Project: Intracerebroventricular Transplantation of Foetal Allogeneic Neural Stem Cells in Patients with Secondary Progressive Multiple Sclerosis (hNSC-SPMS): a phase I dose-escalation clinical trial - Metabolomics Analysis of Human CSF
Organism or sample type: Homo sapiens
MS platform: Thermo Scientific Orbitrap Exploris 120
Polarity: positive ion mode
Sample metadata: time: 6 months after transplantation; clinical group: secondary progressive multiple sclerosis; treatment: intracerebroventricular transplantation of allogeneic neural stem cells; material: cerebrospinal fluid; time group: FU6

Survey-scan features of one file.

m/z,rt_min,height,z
281.138,2.19,2.8e6,1
458.254,2.19,2.3e6,1
397.201,2.19,1.5e6,1
119.084,2.19,1.1e6,-
442.171,2.19,1.1e6,-
295.118,2.19,1.1e6,1
255.582,2.19,1.0e6,2
299.149,2.19,9.6e5,-
488.301,2.19,8.9e5,1
355.070,2.20,2.8e6,-
413.073,2.20,2.2e6,1
505.181,2.20,1.3e6,1
373.081,2.20,1.1e6,-
453.168,2.20,1.0e6,1
295.190,2.20,7.3e5,-
113.071,2.20,1.4e6,-
124.087,2.20,1.2e6,-
83.060,2.20,9.3e5,-
116.053,2.21,9.0e5,-
85.076,2.24,8.9e5,-
113.071,2.24,7.6e5,-
924.271,2.25,2.0e6,1
407.183,2.25,7.1e5,-
297.082,2.27,4.2e6,1
182.985,2.27,2.5e6,1
90.977,2.27,1.8e6,-
113.071,2.27,8.2e5,-
141.959,2.27,7.9e5,1
223.064,2.27,4.6e6,1
337.075,2.27,1.2e6,-
563.090,2.29,1.1e6,1
110.020,2.30,5.0e6,-
447.099,2.30,2.4e6,1
98.512,2.30,2.0e6,-
465.110,2.30,1.0e6,1
429.089,2.30,9.4e5,1
111.020,2.30,8.5e5,-
487.092,2.31,7.4e6,1
929.226,2.31,2.5e6,1
89.507,2.31,1.7e6,-
482.137,2.31,1.5e6,1
124.087,2.31,8.2e5,-
85.076,2.31,7.2e5,-
291.196,2.32,7.7e5,-
113.071,2.32,7.0e5,-
487.092,2.34,2.9e6,1
447.099,2.34,1.5e6,1
633.151,2.35,1.4e6,1
628.195,2.35,7.9e5,1
419.183,2.35,3.0e6,1
414.228,2.35,1.6e6,1
693.117,2.36,1.5e6,1
688.162,2.36,1.1e6,1
267.172,2.37,8.2e5,1
289.154,2.37,7.3e5,1
397.293,2.39,2.0e6,1
226.951,2.40,6.2e6,1
479.081,2.40,2.0e6,1
158.964,2.40,1.1e6,1
411.094,2.41,3.8e7,1
371.101,2.41,6.2e6,1
389.112,2.41,5.9e6,1
297.083,2.41,3.2e6,1
167.055,2.41,7.3e5,1
395.277,2.42,9.6e6,1
355.284,2.42,1.1e6,1
421.233,2.42,2.0e6,1
399.251,2.42,1.3e6,1
83.060,2.42,7.1e5,-
539.129,2.43,1.5e6,1
563.090,2.43,1.0e6,1
637.109,2.43,8.2e5,1
561.111,2.44,5.6e6,1
521.118,2.44,8.8e5,1
556.155,2.46,8.4e5,1
702.214,2.47,1.0e8,1
729.151,2.47,2.4e6,-
776.158,2.47,1.5e6,-
723.143,2.47,9.3e5,1
667.177,2.47,3.2e7,1
445.120,2.47,1.3e7,1
371.101,2.47,6.5e6,1
223.064,2.47,6.3e6,1
429.089,2.47,3.5e6,1
728.229,2.47,2.4e6,1
519.139,2.47,1.5e6,1
463.131,2.47,1.3e6,1
403.233,2.47,1.0e6,-
299.062,2.47,8.4e5,-
248.059,2.47,8.2e5,-
707.169,2.48,3.2e8,1
705.212,2.48,2.0e7,1
651.146,2.48,3.3e6,1
297.082,2.48,3.1e6,1
730.246,2.48,2.8e6,1
355.070,2.48,2.2e6,1
685.187,2.48,1.8e6,1
730.152,2.48,1.5e6,1
777.154,2.48,9.7e5,-
224.063,2.48,7.9e5,-
315.093,2.48,7.2e5,-
775.157,2.48,2.2e6,-
90.977,2.52,2.5e6,1
144.982,2.53,5.8e6,1
74.096,2.53,1.0e6,-
480.158,2.58,2.5e7,1
248.059,2.58,9.1e5,-
403.233,2.58,8.3e5,-
355.070,2.58,7.1e5,1
485.113,2.59,5.0e8,1
445.120,2.59,5.7e7,1
463.131,2.59,5.2e7,1
371.101,2.59,1.4e7,1
223.064,2.59,1.1e7,1
297.083,2.59,1.1e7,1
553.100,2.59,8.6e6,1
489.107,2.59,8.3e6,1
167.055,2.59,5.2e6,1
149.045,2.59,3.1e6,1
507.095,2.59,2.7e6,1
190.071,2.59,2.2e6,1
224.063,2.59,2.1e6,1
298.082,2.59,1.9e6,1
429.089,2.59,1.6e6,1
501.087,2.59,1.5e6,1
299.062,2.59,1.5e6,-
281.051,2.59,1.2e6,-
470.090,2.59,1.0e6,1
449.113,2.59,8.5e5,1
467.124,2.59,8.0e5,1
241.074,2.59,9.2e5,-
322.078,2.59,7.4e5,-
327.251,2.59,7.3e5,1
637.109,2.61,2.8e6,1
857.186,2.61,2.7e6,1
702.214,2.61,9.0e5,-
144.982,2.62,6.0e6,1
74.096,2.62,9.0e5,1
635.130,2.63,9.4e6,1
630.175,2.63,2.0e6,1
659.288,2.65,3.2e6,1
654.332,2.65,1.1e6,1
637.306,2.65,9.4e5,1
628.195,2.65,1.5e6,1
561.398,2.65,7.1e5,1
633.151,2.66,5.0e6,1
517.371,2.66,1.1e6,1
595.137,2.66,8.2e5,1
635.130,2.67,1.4e7,1
630.175,2.67,2.4e6,1
473.345,2.67,1.4e6,1
553.256,2.68,2.1e6,1
429.319,2.69,1.6e6,1
763.084,2.69,7.8e5,1
425.215,2.70,1.4e6,-
385.293,2.70,1.2e6,1
315.093,2.70,9.6e5,1
114.074,2.70,9.8e5,1
517.371,2.70,8.9e5,1
299.062,2.70,7.5e5,1
575.127,2.71,1.7e6,1
473.345,2.71,1.0e6,1
429.319,2.72,1.4e6,1
425.110,2.72,1.2e6,1
385.293,2.73,1.3e6,1
341.266,2.75,1.5e6,1
427.303,2.75,2.6e6,1
297.240,2.77,7.5e5,1
545.080,2.79,2.7e6,1
445.120,2.80,1.9e6,1
226.951,2.81,2.6e7,1
463.131,2.81,2.1e7,1
90.977,2.81,1.0e7,1
362.926,2.81,5.9e6,1
158.964,2.81,5.5e6,1
430.914,2.81,5.1e6,1
294.939,2.81,3.3e6,1
498.901,2.81,2.3e6,1
566.889,2.81,1.3e6,1
531.387,2.81,1.3e6,1
486.147,2.81,1.0e6,1
216.923,2.81,9.6e5,-
487.361,2.82,2.1e6,1
443.334,2.83,2.6e6,1
331.284,2.84,5.2e6,1
313.274,2.84,3.7e6,1
773.074,2.84,1.5e6,1
857.186,2.84,1.6e6,1
338.342,2.86,7.6e5,1
582.208,2.87,3.4e6,-
399.308,2.87,2.7e6,-
584.203,2.87,9.7e5,-
190.071,2.87,8.7e5,-
248.059,2.87,8.6e5,-
503.108,2.88,2.0e6,1
559.131,2.88,8.3e8,1
371.101,2.88,7.9e7,1
519.139,2.88,6.2e7,1
563.125,2.88,2.6e7,1
627.119,2.88,7.5e6,1
223.064,2.88,7.3e6,1
355.070,2.88,4.4e6,1
581.114,2.88,4.3e6,1
167.055,2.88,2.6e6,-
297.082,2.88,2.6e6,-
149.045,2.88,2.5e6,-
190.071,2.88,2.2e6,-
523.132,2.88,1.8e6,1
583.207,2.88,1.5e6,-
224.063,2.88,1.2e6,-
355.282,2.88,1.2e6,1
544.109,2.88,1.2e6,1
281.052,2.88,1.1e6,-
299.062,2.88,1.1e6,-
375.095,2.88,9.6e5,-
554.176,2.88,1.3e8,1
537.150,2.88,1.6e7,1
558.170,2.88,3.6e6,-
575.106,2.88,2.5e6,1
445.120,2.88,1.9e6,1
545.079,2.89,1.9e6,1
463.131,2.89,1.2e6,1
74.096,2.89,8.7e5,-
855.207,2.90,2.1e7,1
353.266,2.92,2.3e6,1
331.284,2.93,3.8e6,-
313.274,2.94,2.1e6,1
332.288,2.94,8.0e5,-
845.114,2.94,7.6e5,1
855.207,2.94,2.6e7,1
709.149,2.94,1.2e7,1
704.193,2.94,3.5e6,1
815.215,2.94,8.0e5,-
816.215,2.94,7.3e5,1
554.176,2.95,4.7e6,1
850.252,2.96,1.1e7,1
85.076,2.96,7.3e5,-
80.050,2.97,8.2e5,-
144.982,2.97,3.7e6,1
74.096,2.97,9.2e5,-
709.149,3.00,6.8e6,1
704.193,3.00,1.9e6,1
90.977,3.01,2.3e6,-
485.113,3.01,2.1e6,1
294.939,3.01,7.0e5,-
457.350,3.02,8.7e5,1
413.324,3.03,9.3e5,1
635.130,3.06,5.2e6,1
703.117,3.06,3.3e6,1
630.175,3.06,2.7e6,1
595.137,3.06,1.3e6,1
657.112,3.06,8.3e5,1
649.146,3.07,2.0e6,1
644.190,3.07,7.1e5,1
499.128,3.12,1.6e7,1
494.173,3.12,6.0e6,1
445.120,3.12,3.7e6,1
477.146,3.12,1.2e6,1
408.309,3.13,1.5e6,1
455.335,3.14,1.2e6,1
521.204,3.17,8.2e5,1
430.914,3.22,1.6e6,-
498.901,3.22,8.3e5,-
294.939,3.22,7.2e5,-
619.098,3.23,5.6e6,1
614.143,3.23,1.2e6,1
359.316,3.26,1.5e6,1
341.305,3.26,8.6e5,1
695.097,3.27,2.2e6,1
635.130,3.27,8.6e5,1
690.141,3.27,1.4e6,1
647.166,3.28,8.0e6,1
642.211,3.28,4.4e6,1
669.242,3.29,7.3e5,-
619.099,3.31,1.5e6,1
633.150,3.32,5.5e8,1
628.195,3.32,1.0e8,1
593.158,3.32,1.9e7,1
223.064,3.32,1.9e7,1
371.101,3.32,1.7e7,1
445.120,3.32,8.8e6,1
701.138,3.32,4.6e6,1
611.169,3.32,4.3e6,1
655.133,3.32,3.7e6,1
656.227,3.32,3.4e6,1
355.070,3.32,3.3e6,1
224.063,3.32,3.0e6,-
577.127,3.32,1.3e6,1
248.059,3.32,1.2e6,-
241.074,3.32,1.2e6,-
649.125,3.32,1.2e6,1
389.112,3.32,1.1e6,1
297.082,3.32,1.1e6,-
617.120,3.32,8.0e5,-
613.166,3.33,1.0e6,-
654.211,3.33,8.7e5,-
632.190,3.33,4.0e6,-
74.096,3.35,8.2e5,-
780.191,3.36,7.5e5,1
785.146,3.37,3.3e6,1
381.298,3.38,1.1e6,1
359.316,3.39,1.1e6,1
783.167,3.41,8.3e6,1
778.212,3.41,2.4e6,1
707.169,3.44,1.1e6,1
675.424,3.47,1.5e6,1
670.468,3.48,7.8e5,1
762.181,3.49,9.8e5,1
783.167,3.50,3.3e6,1
912.198,3.50,8.7e5,1
778.212,3.50,7.8e5,1
917.153,3.51,1.0e6,1
853.231,3.51,8.4e5,1
857.186,3.53,2.9e6,1
852.231,3.53,1.1e6,-
785.147,3.56,1.1e6,1
723.165,3.61,1.8e6,1
743.260,3.61,8.5e5,1
294.939,3.61,7.3e5,1
362.926,3.63,1.6e6,-
158.964,3.63,1.3e6,-
721.185,3.64,3.5e6,1
716.230,3.64,1.4e6,1
498.901,3.64,9.4e5,-
709.149,3.65,1.7e6,1
90.977,3.66,2.4e6,1
146.980,3.70,1.3e6,-
780.193,3.70,8.7e5,-
785.147,3.70,3.7e6,1
85.076,3.70,8.9e5,-
573.147,3.73,1.4e7,1
568.192,3.73,6.2e6,1
519.139,3.73,2.9e6,1
503.108,3.74,7.1e5,1
781.188,3.75,2.0e8,1
776.233,3.75,5.5e7,1
741.196,3.75,8.5e6,1
709.149,3.75,5.2e6,1
803.170,3.75,4.8e6,1
355.070,3.75,9.4e5,1
704.192,3.75,7.7e5,1
785.148,3.76,2.2e6,1
802.248,3.77,1.5e6,1
849.176,3.77,8.9e5,-
917.164,3.77,7.7e5,-
804.265,3.77,2.6e6,1
146.980,3.77,2.0e6,-
932.224,3.77,1.5e6,-
425.215,3.78,3.0e6,1
74.096,3.78,9.9e5,1
929.226,3.78,3.7e6,1
559.132,3.78,3.5e6,1
81.045,3.78,2.3e6,1
485.113,3.78,1.9e6,1
472.902,3.78,8.1e5,-
83.060,3.78,7.4e5,-
430.914,3.79,7.4e6,1
498.901,3.79,5.3e6,1
566.889,3.79,3.7e6,1
633.151,3.79,3.5e6,1
702.864,3.79,2.5e6,1
634.877,3.79,2.5e6,1
770.851,3.79,1.7e6,1
838.839,3.79,1.6e6,1
540.890,3.79,1.1e6,1
608.877,3.79,1.1e6,1
906.826,3.79,9.7e5,1
216.923,3.79,7.5e5,-
933.224,3.79,7.0e5,1
226.951,3.79,2.4e7,1
90.977,3.79,1.4e7,-
362.926,3.79,6.5e6,1
158.964,3.79,6.0e6,1
294.939,3.79,3.0e6,1
595.223,3.79,1.4e6,1
924.271,3.79,1.2e6,1
144.982,3.79,3.4e7,1
797.162,3.79,1.6e7,1
247.167,3.79,5.9e6,1
102.128,3.79,1.5e6,-
121.966,3.79,1.5e6,-
140.068,3.79,1.5e6,-
543.100,3.79,1.2e6,1
123.964,3.79,1.1e6,-
230.140,3.79,8.5e5,-
628.195,3.79,8.2e5,1
945.200,3.79,7.2e5,1
223.988,3.80,2.7e6,1
304.894,3.80,1.9e6,-
440.869,3.80,9.1e5,-
372.882,3.80,8.9e5,-
94.045,3.80,7.2e6,-
82.537,3.80,2.5e6,-
80.050,3.80,1.9e6,-
124.087,3.80,1.2e6,-
151.035,3.80,9.6e5,-
156.990,3.80,8.1e5,-
111.020,3.81,6.8e7,1
112.018,3.81,2.6e7,1
99.512,3.81,1.2e7,-
